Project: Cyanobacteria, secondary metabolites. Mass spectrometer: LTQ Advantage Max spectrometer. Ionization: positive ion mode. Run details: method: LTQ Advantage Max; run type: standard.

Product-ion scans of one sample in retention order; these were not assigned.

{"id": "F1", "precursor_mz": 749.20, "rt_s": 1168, "ms2": {"420.0611": 103, "519.1610": 570, "520.2296": 131, "618.1318": 126, "619.2104": 41, "650.2224": 94, "717.2283": 1000, "718.3729": 330}}

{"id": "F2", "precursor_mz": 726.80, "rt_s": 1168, "ms2": {"236.0800": 107, "333.0715": 131, "380.1099": 195, "388.9215": 233, "433.2356": 624, "442.3065": 183, "443.4990": 555, "454.3375": 201, "455.3299": 167, "456.4401": 102, "460.3438": 184, "462.4828": 231, "464.3249": 126, "470.1227": 122, "474.3483": 269, "479.3238": 149, "488.7963": 290, "496.8876": 381, "502.4342": 345, "509.0368": 384, "510.3656": 106, "529.1785": 238, "549.2448": 224, "581.2398": 210, "585.2148": 161, "599.9199": 176, "600.5615": 164, "601.5120": 112, "627.2336": 260, "628.1063": 287, "641.7403": 132, "663.1832": 112, "668.5334": 139, "669.5272": 1000, "684.1748": 117, "694.9346": 471}}

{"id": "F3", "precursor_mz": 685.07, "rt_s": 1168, "ms2": {"428.1067": 104, "441.9720": 87, "481.1935": 46, "499.2292": 166, "512.9889": 62, "525.2134": 186, "527.0336": 1000, "528.2388": 65, "541.0450": 754, "542.1186": 50, "543.8872": 79, "545.1567": 105, "559.0481": 683, "561.0929": 68, "586.0421": 220, "639.2443": 51}}

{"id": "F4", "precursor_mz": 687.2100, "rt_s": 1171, "ms2": {"430.0774": 64, "431.0722": 40, "444.0473": 102, "499.1866": 47, "500.1026": 79, "501.1874": 216, "515.1313": 60, "516.1368": 42, "526.4802": 59, "527.2118": 164, "528.1444": 400, "529.1080": 1000, "530.1189": 116, "541.0986": 87, "542.1308": 260, "543.0792": 665, "544.0941": 161, "545.2794": 78, "546.1715": 58, "547.0950": 98, "560.1366": 87, "561.0972": 230, "561.9800": 62, "562.8590": 89, "587.1096": 49, "588.1283": 108}}

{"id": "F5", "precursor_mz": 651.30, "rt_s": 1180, "ms2": {"451.2171": 138, "479.0673": 235, "497.1128": 1000, "605.3546": 48, "633.0271": 45}}

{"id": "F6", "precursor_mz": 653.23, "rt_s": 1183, "ms2": {"451.0948": 72, "452.1469": 187, "453.1828": 132, "479.0146": 101, "480.0648": 268, "481.0943": 203, "497.1399": 406, "498.1352": 1000, "499.1270": 857, "606.2199": 70, "607.2856": 51, "634.0391": 78}}

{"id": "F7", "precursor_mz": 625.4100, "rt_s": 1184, "ms2": {"453.1388": 133, "480.1974": 64, "481.0351": 286, "498.3608": 164, "499.1509": 1000, "579.2267": 52, "607.1564": 41}}

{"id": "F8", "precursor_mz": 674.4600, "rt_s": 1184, "ms2": {"530.4399": 101, "531.3091": 227, "532.2891": 143, "574.3539": 312, "575.2188": 1000, "576.2593": 517, "628.3309": 62}}

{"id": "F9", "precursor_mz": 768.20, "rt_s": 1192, "ms2": {"286.2094": 50, "426.0903": 882, "552.1593": 1000, "695.2607": 51, "709.4552": 131}}

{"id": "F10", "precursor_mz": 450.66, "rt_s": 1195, "ms2": {"156.0938": 49, "193.1507": 84, "208.2345": 65, "222.1951": 127, "262.2652": 223, "263.2922": 200, "278.3046": 80, "280.2276": 1000, "281.2876": 183, "306.2709": 971, "307.2653": 182, "308.3430": 108, "311.0613": 67, "324.2728": 57, "352.2417": 40, "406.4071": 157, "407.3725": 44, "432.4242": 288, "433.5121": 71}}

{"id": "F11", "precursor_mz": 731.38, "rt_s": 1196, "ms2": {"311.0992": 64, "333.3293": 54, "347.3123": 202, "357.1401": 164, "375.2385": 254, "417.0857": 66, "423.2189": 40, "451.2033": 205, "463.1588": 111, "479.0288": 244, "497.2164": 149, "586.3136": 108, "631.2434": 47, "632.2441": 67, "659.2780": 816, "675.3908": 48, "685.2285": 547, "686.4197": 81, "687.2615": 349, "703.2506": 1000, "713.1881": 656}}

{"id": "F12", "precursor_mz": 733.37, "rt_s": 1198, "ms2": {"313.1345": 43, "334.2657": 57, "347.1953": 143, "348.2587": 136, "357.1936": 123, "358.2307": 69, "359.1310": 43, "375.2040": 243, "376.2531": 213, "377.4407": 45, "451.1591": 92, "452.1811": 164, "453.1532": 82, "463.1711": 66, "464.1967": 68, "478.9735": 140, "479.9946": 214, "481.0780": 142, "496.9787": 65, "498.2191": 112, "499.2166": 48, "587.3286": 96, "588.1993": 49, "633.3124": 73, "659.3129": 109, "660.2651": 792, "661.3676": 447, "685.6273": 59, "686.2816": 509, "687.2748": 421, "688.2173": 486, "689.1466": 175, "704.2393": 1000, "705.3513": 585, "714.1671": 716, "715.2001": 353}}

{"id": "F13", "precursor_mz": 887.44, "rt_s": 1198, "ms2": {"531.1996": 40, "591.2684": 1000, "609.3177": 391, "869.2571": 512}}

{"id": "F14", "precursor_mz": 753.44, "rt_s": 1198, "ms2": {"363.0991": 58, "420.1277": 54, "473.1298": 49, "485.4743": 89, "486.1284": 225, "487.2158": 65, "519.0713": 148, "520.2756": 50, "528.1799": 79, "610.3318": 386, "611.3229": 188, "612.4326": 41, "627.2807": 196, "628.3943": 77, "654.1526": 1000, "655.3267": 339, "681.3384": 680, "682.4583": 268, "707.2770": 158, "708.2765": 51, "709.2034": 70, "725.3263": 661, "726.3727": 262}}

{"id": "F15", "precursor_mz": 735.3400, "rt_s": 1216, "ms2": {"311.1498": 65, "357.1479": 103, "451.1065": 247, "479.0638": 232, "497.0849": 1000, "498.0536": 56, "689.1956": 109, "716.9850": 48}}

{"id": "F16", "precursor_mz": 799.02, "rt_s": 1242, "ms2": {"295.2333": 97, "313.0646": 1000, "357.2079": 53, "364.2310": 57, "391.2100": 53, "412.3441": 46, "420.9966": 51, "438.9918": 443, "472.4850": 113, "499.2535": 173, "500.1516": 68, "501.2964": 75, "512.4280": 122, "513.9890": 121, "527.0126": 131, "529.4075": 113, "545.8780": 54, "547.0588": 297, "556.0403": 69, "625.7764": 78, "637.2418": 112, "639.5477": 67, "654.3182": 116, "655.2283": 325, "662.5553": 64, "672.4012": 197, "682.4559": 48, "690.2998": 42, "699.3035": 109, "700.1846": 149, "743.7284": 48, "780.1667": 88, "781.3320": 248}}

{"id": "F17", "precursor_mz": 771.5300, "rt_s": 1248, "ms2": {"420.1419": 93, "519.2327": 323, "520.2970": 64, "628.3268": 742, "629.3651": 244, "672.1918": 1000, "673.2118": 299, "725.3000": 321, "726.3383": 97}}

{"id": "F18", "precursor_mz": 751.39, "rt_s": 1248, "ms2": {"311.1156": 67, "312.1915": 45, "357.2010": 90, "358.2349": 63, "451.1356": 154, "452.2049": 218, "453.2471": 100, "479.0874": 173, "480.1027": 243, "481.2087": 60, "497.2051": 648, "498.1752": 1000, "499.1508": 380, "704.2347": 198, "705.2570": 94, "732.0721": 93, "733.1526": 41}}

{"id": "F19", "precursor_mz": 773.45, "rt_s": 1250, "ms2": {"420.1729": 43, "421.1768": 47, "422.0809": 56, "519.2186": 111, "520.1754": 208, "521.1614": 290, "522.1719": 45, "628.5762": 130, "629.4073": 401, "630.3708": 683, "631.3429": 168, "672.3246": 159, "673.2115": 733, "674.1832": 1000, "675.1960": 204, "725.3250": 82, "726.3176": 259, "727.2887": 337, "728.4420": 62}}

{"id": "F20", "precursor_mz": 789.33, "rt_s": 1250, "ms2": {"463.1537": 591, "464.2677": 76, "547.2681": 48, "617.2090": 46, "645.1393": 67, "663.2645": 100, "672.2166": 182, "673.1920": 53, "690.2355": 1000, "691.3547": 279}}
